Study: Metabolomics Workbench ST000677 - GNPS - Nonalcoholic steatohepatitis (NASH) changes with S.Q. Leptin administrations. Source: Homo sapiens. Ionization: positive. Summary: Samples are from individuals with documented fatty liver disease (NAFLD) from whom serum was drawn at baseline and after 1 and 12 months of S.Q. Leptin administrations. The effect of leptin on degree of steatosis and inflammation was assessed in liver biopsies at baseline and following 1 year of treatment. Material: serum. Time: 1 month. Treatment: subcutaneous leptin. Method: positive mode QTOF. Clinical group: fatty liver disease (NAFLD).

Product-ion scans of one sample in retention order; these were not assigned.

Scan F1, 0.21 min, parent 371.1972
M/Z|RelativeIntensity
59.062|82
88.110|5
101.058|5
111.044|9
128.950|7
129.053|33
147.062|9
164.951|5
166.950|29
241.175|5
244.931|3
259.184|14
266.978|14
268.258|12
268.974|100
308.960|9
354.327|4
354.350|2
354.365|7
355.064|3
355.219|4

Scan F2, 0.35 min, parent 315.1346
M/Z|RelativeIntensity
148.075|2
174.087|2
182.097|2
183.092|2
184.098|2
199.121|5
210.088|6
211.083|3
212.090|5
213.095|2
224.105|4
226.083|2
226.108|2
227.114|22
238.083|2
239.078|2
240.086|7
241.129|4
251.115|2
252.097|4
253.096|3
253.135|2
254.107|4
255.110|23
268.092|2
269.126|19
270.107|3
272.113|2
273.120|5
280.096|2
282.095|2
287.133|14
297.120|27
298.109|3
300.111|2
315.130|100

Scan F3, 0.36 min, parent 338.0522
M/Z|RelativeIntensity
71.039|16
73.035|4
88.063|16
90.059|4
105.092|5
124.044|3
141.066|5
143.061|3
177.043|100
179.039|96
194.069|6
196.065|5
230.046|9
232.045|12
265.023|3
283.052|9
285.048|30
303.157|3
320.200|2
321.162|2
336.059|2
338.050|5

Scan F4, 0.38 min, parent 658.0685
M/Z|RelativeIntensity
112.897|20
114.891|11
133.083|10
136.939|11
218.943|11
236.919|7
268.838|8
270.830|8
276.898|8
284.971|7
292.878|34
294.877|16
296.870|9
308.843|8
316.924|11
440.913|7
456.886|8
462.203|44
493.791|10
522.224|18
555.273|12
560.647|7
581.240|25
597.995|11
598.107|14
608.862|7
609.293|18
609.348|11
622.174|12
622.216|100
625.335|7
654.820|9

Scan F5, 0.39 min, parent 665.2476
M/Z|RelativeIntensity
112.895|3
114.893|2
136.941|2
188.068|2
218.943|4
234.914|2
276.902|3
292.877|6
294.871|3
298.107|2
300.947|2
315.097|7
315.132|17
333.108|7
425.130|2
443.150|9
461.156|4
484.922|4
500.863|3
511.199|4
528.208|3
529.206|13
547.222|3
564.935|2
566.913|4
567.314|11
569.204|5
587.194|3
587.218|9
605.243|16
627.236|3
629.211|4
629.238|4
647.232|18
648.240|6
665.251|100

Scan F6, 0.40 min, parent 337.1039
M/Z|RelativeIntensity
96.920|1
98.918|1
112.895|7
114.894|7
136.941|5
138.939|16
140.936|5
172.897|1
173.059|1
236.917|11
237.921|1
238.878|1
238.916|10
254.857|8
260.758|1
260.921|1
262.763|1
263.043|2
276.896|1
277.095|1
337.107|100

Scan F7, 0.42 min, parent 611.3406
M/Z|RelativeIntensity
136.940|9
218.944|5
234.916|12
235.919|1
316.920|13
317.923|2
332.894|11
333.897|1
414.899|9
415.906|1
430.874|1
512.877|14
513.885|3
611.342|100

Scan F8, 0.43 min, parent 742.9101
M/Z|RelativeIntensity
136.940|8
202.970|2
218.943|11
234.918|6
268.833|2
284.970|5
292.877|6
300.946|22
308.848|2
316.919|17
332.895|4
366.972|2
382.950|8
398.929|8
414.897|3
448.807|2
464.787|4
464.951|16
465.019|2
480.925|20
496.905|4
512.874|2
546.796|4
546.961|6
562.758|4
562.927|33
578.900|18
594.882|2
596.874|2
644.774|4
644.934|14
660.895|2
660.918|2
683.151|5
740.564|1
742.910|100

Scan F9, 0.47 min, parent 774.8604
M/Z|RelativeIntensity
89.058|8
160.895|8
176.873|20
177.112|10
178.874|10
234.919|13
300.947|7
316.929|22
340.880|8
414.903|10
425.148|19
480.935|13
496.901|26
578.891|25
578.944|25
670.673|11
671.031|11
676.868|34
699.152|8
714.724|11
714.777|14
714.821|26
715.135|21
725.418|37
725.453|18
725.926|100
726.427|14
739.158|11
742.102|8
772.956|9

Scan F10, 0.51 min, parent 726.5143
M/Z|RelativeIntensity
133.084|2
145.124|1
147.102|1
177.114|1
191.128|1
203.161|1
305.232|1
410.165|1
425.119|1
425.139|2
425.157|1
425.278|1
426.126|2
427.153|1
453.163|2
600.424|1
666.147|1
666.174|2
677.371|1
708.128|1
717.991|1
718.008|2
718.490|1
724.104|1
724.205|1
726.504|100

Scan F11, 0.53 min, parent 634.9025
M/Z|RelativeIntensity
59.052|2
89.060|2
101.095|2
117.090|2
177.113|2
203.165|3
299.144|3
301.141|3
304.156|2
425.134|2
427.165|4
453.159|6
453.185|4
455.174|4
455.194|2
491.146|3
579.314|2
586.345|4
617.412|3
617.439|2
626.397|5
626.892|2
634.909|100

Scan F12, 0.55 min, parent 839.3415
M/Z|RelativeIntensity
425.137|37
453.168|100
839.342|13

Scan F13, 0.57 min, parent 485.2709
M/Z|RelativeIntensity
59.052|3
71.061|29
89.060|6
101.094|3
103.075|3
124.989|2
133.087|6
145.119|5
147.100|3
159.136|3
177.107|2
189.148|2
191.125|4
203.165|4
205.145|2
247.186|2
263.060|2
283.178|3
305.237|3
329.735|2
393.285|2
414.317|3
425.125|7
425.143|3
431.333|4
432.321|4
449.353|4
450.337|5
456.314|2
468.329|2
468.355|5
476.842|38
477.352|3
485.265|100

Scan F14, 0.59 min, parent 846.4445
M/Z|RelativeIntensity
119.085|14
135.080|6
281.138|14
295.118|4
397.201|4
413.894|2
415.210|100
432.237|61
846.441|23

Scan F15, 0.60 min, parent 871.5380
M/Z|RelativeIntensity
453.167|4
454.172|9
455.168|29
456.170|34
457.173|21
871.539|100

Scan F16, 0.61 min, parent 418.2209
M/Z|RelativeIntensity
105.066|2
107.085|1
108.090|1
119.047|1
119.084|41
120.088|36
121.092|10
122.093|2
134.065|1
135.079|5
136.082|2
137.083|1
249.110|1
267.117|2
280.104|1
282.124|1
283.140|3
284.139|3
319.261|1
365.213|1
383.227|1
383.295|3
383.342|1
387.180|1
400.201|1
401.200|2
401.236|1
401.253|3
401.328|1
418.221|100

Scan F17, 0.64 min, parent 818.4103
M/Z|RelativeIntensity
119.085|10
135.080|2
281.136|5
387.181|27
397.203|2
404.208|17
415.212|100
432.239|63
818.415|49

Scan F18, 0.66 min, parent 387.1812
M/Z|RelativeIntensity
83.050|2
93.071|2
105.070|70
119.049|3
121.064|14
129.056|3
133.064|3
147.066|3
175.015|35
219.136|2
227.045|3
231.078|5
267.122|7
275.067|9
281.101|3
331.130|100
369.202|2

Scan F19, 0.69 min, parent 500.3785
M/Z|RelativeIntensity
59.051|2
89.060|3
101.096|2
103.074|1
115.110|1
133.086|4
145.121|2
147.102|1
159.137|4
173.151|1
177.110|3
189.152|1
191.126|2
203.163|2
217.180|2
223.169|3
249.180|2
261.211|2
267.192|1
279.229|2
289.215|1
291.225|1
331.260|1
371.227|3
379.264|1
387.331|2
401.339|3
411.334|2
423.367|1
429.336|6
447.348|10
465.356|12
483.363|25
491.849|7
492.350|1
500.375|100

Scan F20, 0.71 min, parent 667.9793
M/Z|RelativeIntensity
57.075|1
59.055|1
87.080|1
89.060|3
101.096|1
133.085|2
145.124|2
146.123|1
147.095|2
159.136|3
177.110|2
189.150|2
191.131|1
203.157|1
203.169|2
235.155|1
254.208|1
261.212|1
305.224|2
307.733|1
383.262|1
393.280|1
423.291|1
439.283|1
454.164|2
528.400|1
659.432|1
659.472|4
659.951|2
666.342|1
667.982|100

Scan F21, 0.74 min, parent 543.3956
M/Z|RelativeIntensity
89.060|2
101.097|1
103.077|2
128.113|1
129.101|17
131.108|1
133.084|3
145.124|3
147.103|4
159.137|5
161.118|1
177.107|2
189.144|2
191.130|2
203.164|4
204.152|1
205.149|2
247.196|1
267.190|2
327.199|2
328.203|1
336.736|2
337.226|2
437.193|8
483.284|1
490.363|2
507.363|3
508.371|3
508.394|3
525.392|2
526.386|6
526.409|1
534.891|20
535.381|2
541.666|2
543.400|100

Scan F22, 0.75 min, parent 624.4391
M/Z|RelativeIntensity
59.051|1
89.060|2
101.097|1
103.076|1
115.111|1
131.105|1
133.085|2
145.121|2
147.100|1
159.137|2
177.114|1
189.150|1
191.127|1
203.162|2
205.145|1
210.122|1
235.153|1
307.726|1
323.208|1
415.207|1
437.192|1
438.204|1
512.385|1
571.430|1
615.934|7
616.430|2
622.470|1
624.442|100

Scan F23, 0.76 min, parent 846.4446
M/Z|RelativeIntensity
119.086|11
135.081|4
281.139|9
295.118|3
397.202|3
415.212|100
432.239|42
846.445|17

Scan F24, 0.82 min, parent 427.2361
M/Z|RelativeIntensity
57.075|1
59.063|20
101.098|1
103.078|1
115.110|1
117.090|1
119.080|1
134.104|1
145.133|1
159.138|2
160.136|1
161.111|1
173.155|1
174.158|1
217.175|1
217.185|2
218.182|1
224.172|2
283.170|1
295.205|1
331.252|1
345.316|1
363.328|4
373.310|2
391.318|3
391.344|2
392.289|4
409.312|1
409.329|1
410.178|1
410.319|20
427.237|100

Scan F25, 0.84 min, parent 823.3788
M/Z|RelativeIntensity
407.189|3
408.186|4
409.173|38
437.194|100
438.197|8
439.201|4
453.172|6
455.170|4
823.378|77

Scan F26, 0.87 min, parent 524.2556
M/Z|RelativeIntensity
331.129|10
377.093|4
387.191|7
395.100|16
433.154|7
451.165|100
507.228|9
524.256|21

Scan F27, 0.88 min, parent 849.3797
M/Z|RelativeIntensity
415.217|4
416.213|8
417.217|9
418.221|3
435.167|100
435.236|2
437.193|68
453.170|7
849.382|56

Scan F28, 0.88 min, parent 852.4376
M/Z|RelativeIntensity
437.194|100
438.198|99

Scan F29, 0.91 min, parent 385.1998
M/Z|RelativeIntensity
105.071|4
133.065|100
235.138|2
251.128|62
332.262|5
350.276|3
385.201|14

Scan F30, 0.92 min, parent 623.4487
M/Z|RelativeIntensity
59.052|2
89.063|1
101.095|2
133.089|2
145.123|1
147.100|2
159.135|3
173.153|1
177.117|2
191.130|3
203.161|3
208.154|1
209.083|2
217.177|2
219.166|1
233.176|1
235.151|3
249.169|1
262.187|1
307.727|1
336.745|1
345.238|1
363.249|2
407.188|1
437.192|13
503.314|1
541.194|1
563.286|1
563.359|2
570.430|1
585.866|1
605.422|5
606.271|3
614.936|8
614.965|1
623.452|100

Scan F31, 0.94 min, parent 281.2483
M/Z|RelativeIntensity
57.072|3
69.036|2
79.057|3
81.074|3
91.053|3
95.052|2
95.085|4
105.071|14
107.085|6
113.071|2
119.087|3
121.029|4
122.031|3
123.035|3
123.118|3
131.074|2
133.065|100
135.080|10
135.116|2
149.023|42
150.027|60
151.027|75
206.089|4
207.090|13
245.226|4
253.249|3
263.234|5

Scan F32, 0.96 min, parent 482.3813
M/Z|RelativeIntensity
119.085|5
131.084|3
133.104|3
223.161|4
227.176|3
263.202|3
279.227|14
289.210|4
291.224|4
305.249|5
307.231|3
313.249|8
315.234|7
317.249|4
329.252|5
331.271|3
337.236|4
345.290|3
383.334|3
385.303|3
387.319|11
393.319|6
401.343|20
403.358|3
405.336|3
411.325|39
419.351|9
422.173|3
422.221|3
426.103|3
429.336|79
437.236|6
447.311|3
447.348|100
465.359|98
482.378|61

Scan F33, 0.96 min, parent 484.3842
M/Z|RelativeIntensity
59.052|4
88.113|35
115.113|3
159.137|5
173.153|7
217.179|4
219.158|2
231.195|2
291.231|3
317.247|2
333.274|3
389.341|8
395.329|4
403.357|28
413.342|21
421.369|3
431.352|49
449.362|43
467.364|84
484.386|100

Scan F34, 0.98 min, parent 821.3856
M/Z|RelativeIntensity
115.111|3
159.136|6
173.152|3
407.184|90
423.152|4
437.195|100
453.170|11
479.247|11
804.579|6
821.393|56

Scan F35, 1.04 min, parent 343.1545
M/Z|RelativeIntensity
77.040|2
105.035|22
163.074|100
287.086|3
290.237|3
301.144|4
302.144|24
343.154|15

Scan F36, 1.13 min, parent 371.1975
M/Z|RelativeIntensity
59.063|76
88.109|2
111.043|2
119.087|4
129.051|5
142.080|2
145.099|4
147.069|2
151.073|2
157.097|5
157.103|5
159.112|2
166.950|2
173.132|3
183.118|2
185.132|9
203.152|7
221.154|5
268.265|8
268.974|3
275.281|3
289.164|3
352.898|2
353.197|3
353.216|6
354.199|2
371.199|100

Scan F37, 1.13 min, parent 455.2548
M/Z|RelativeIntensity
59.062|36
159.136|1
161.116|1
173.151|1
205.145|1
263.200|1
335.169|1
341.254|1
391.358|1
395.187|1
395.349|1
401.343|3
414.278|1
419.351|4
437.346|2
437.368|1
438.353|1
446.836|7
455.255|100

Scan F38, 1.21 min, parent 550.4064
M/Z|RelativeIntensity
59.053|2
88.110|2
89.061|2
103.075|2
115.110|3
117.090|1
119.049|3
119.084|11
133.085|2
147.101|2
159.138|5
173.156|2
191.123|2
203.166|1
205.140|2
217.183|3
265.111|4
272.262|3
293.207|2
343.770|1
381.267|1
399.179|9
413.149|1
477.224|1
479.348|1
490.236|2
491.284|2
515.373|3
533.254|40
533.388|4
533.403|1
541.894|15
541.926|1
542.407|2
548.656|3
550.406|100

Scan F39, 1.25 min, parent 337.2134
M/Z|RelativeIntensity
59.062|100
133.063|6
187.108|4
216.948|4
279.092|7
337.212|70

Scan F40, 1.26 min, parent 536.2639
M/Z|RelativeIntensity
105.069|13
133.066|6
223.167|12
277.218|6
279.122|7
279.226|6
281.053|9
294.238|6
295.219|6
337.024|7
339.250|23
340.258|33
341.020|4
369.277|4
385.317|6
387.301|6
391.282|7
391.297|8
393.085|20
399.181|15
405.296|24
447.361|5
449.144|20
460.193|5
465.367|15
465.398|5
478.173|4
478.196|24
483.370|17
483.396|4
500.365|5
501.391|100
519.240|95
519.406|63
527.391|5
536.259|65
